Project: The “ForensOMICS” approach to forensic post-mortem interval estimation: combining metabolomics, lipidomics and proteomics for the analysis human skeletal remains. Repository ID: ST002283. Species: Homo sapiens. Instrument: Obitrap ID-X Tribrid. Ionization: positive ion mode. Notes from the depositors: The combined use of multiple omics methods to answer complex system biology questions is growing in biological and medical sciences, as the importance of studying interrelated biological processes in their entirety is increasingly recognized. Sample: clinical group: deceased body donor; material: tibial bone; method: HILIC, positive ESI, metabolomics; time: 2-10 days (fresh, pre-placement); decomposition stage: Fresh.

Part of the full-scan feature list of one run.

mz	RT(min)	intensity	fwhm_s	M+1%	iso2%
309.205	2.61	2.9e5	3	-	-
326.231	2.61	2.9e5	3	-	-
369.226	2.61	2.8e5	3	-	-
245.149	2.61	2.7e5	3	-	-
311.221	2.61	2.7e5	3	-	-
355.197	2.61	2.6e5	3	-	-
282.144	2.61	2.6e5	5	-	-
992.742	2.61	2.5e5	6	-	-
410.266	2.61	2.5e5	3	-	-
367.210	2.61	2.5e5	6	-	-
474.290	2.61	2.4e5	3	-	-
232.027	2.61	2.4e5	3	-	-
383.228	2.61	2.3e5	5	-	-
315.194	2.61	2.3e5	2	-	-
441.270	2.61	2.3e5	3	-	-
397.207	2.61	2.2e5	3	-	-
390.285	2.61	2.2e5	5	-	-
438.297	2.61	2.2e5	2	-	-
229.154	2.61	2.1e5	7	-	-
328.222	2.61	2.0e5	3	-	-
367.197	2.61	1.9e5	4	-	-
229.117	2.61	1.9e5	3	-	-
329.217	2.61	1.9e5	3	-	-
291.194	2.61	1.9e5	2	-	-
186.221	2.61	1.9e5	3	-	-
328.186	2.61	1.9e5	3	-	-
353.231	2.61	1.9e5	3	-	-
123.044	2.61	1.8e5	2	-	-
402.233	2.61	1.8e5	3	-	-
369.213	2.61	1.8e5	3	-	-
275.200	2.61	1.8e5	2	-	-
355.233	2.61	1.8e5	3	-	-
452.250	2.61	1.7e5	3	-	-
364.185	2.61	1.7e5	6	-	-
173.091	2.61	1.7e5	3	-	-
299.199	2.61	1.6e5	2	-	-
156.101	2.61	1.5e5	2	-	-
354.202	2.61	1.5e5	3	-	-
518.315	2.61	1.5e5	6	-	-
314.170	2.61	1.5e5	2	-	-
393.225	2.61	1.5e5	6	-	-
397.244	2.61	1.5e5	3	-	-
308.159	2.61	1.4e5	3	-	-
261.122	2.61	1.4e5	3	-	-
120.080	2.61	1.4e5	3	-	-
230.138	2.61	1.3e5	3	-	-
326.170	2.61	1.3e5	4	-	-
324.154	2.61	1.3e5	3	-	-
358.233	2.61	1.3e5	4	-	-
349.200	2.61	1.3e5	3	-	-
310.175	2.61	1.2e5	3	-	-
351.164	2.61	1.2e5	6	-	-
189.123	2.61	1.2e5	4	-	-
426.234	2.61	1.2e5	3	-	-
154.086	2.61	1.2e5	5	-	-
240.134	2.61	1.2e5	6	-	-
267.131	2.61	1.1e5	3	-	-
266.148	2.61	1.1e5	3	-	-
214.143	2.61	1.1e5	3	-	-
443.232	2.61	1.1e5	5	-	-
338.206	2.61	1.1e5	3	-	-
314.206	2.61	1.0e5	5	-	-
358.207	2.61	1.0e5	3	-	-
212.127	2.61	1.0e5	6	-	-
238.118	2.61	9.8e4	2	-	-
184.096	2.61	9.7e4	5	-	-
343.197	2.61	9.2e4	3	-	-
164.070	2.61	9.1e4	3	-	-
378.201	2.61	8.8e4	3	-	-
227.102	2.62	4.0e5	4	-	-
128.070	2.62	3.8e5	3	-	-
199.107	2.62	3.3e5	4	-	-
146.980	2.62	3.1e5	5	-	-
466.151	2.62	3.0e5	3	-	-
372.259	2.62	2.5e5	3	-	-
244.128	2.62	2.0e5	3	-	-
341.181	2.62	2.0e5	4	-	-
173.463	2.62	1.9e5	6	-	-
167.081	2.62	1.8e5	3	-	-
125.070	2.62	1.8e5	4	-	-
270.180	2.62	1.7e5	4	-	-
295.156	2.62	1.7e5	3	-	-
244.165	2.62	1.7e5	3	-	-
315.202	2.62	1.7e5	3	-	-
271.128	2.62	1.6e5	3	-	-
296.159	2.62	1.6e5	3	-	-
418.245	2.62	1.6e5	3	-	-
149.070	2.62	1.6e5	3	-	-
167.117	2.62	1.5e5	5	-	-
185.128	2.62	1.5e5	5	-	-
112.075	2.62	1.5e5	9	-	-
114.054	2.62	1.4e5	3	-	-
342.201	2.62	1.4e5	4	-	-
223.107	2.62	1.4e5	4	-	-
212.139	2.62	1.4e5	3	-	-
340.186	2.62	1.3e5	5	-	-
253.154	2.62	1.2e5	3	-	-
232.153	2.62	1.1e5	2	-	-
230.149	2.62	1.1e5	4	-	-
341.217	2.62	1.1e5	5	-	-
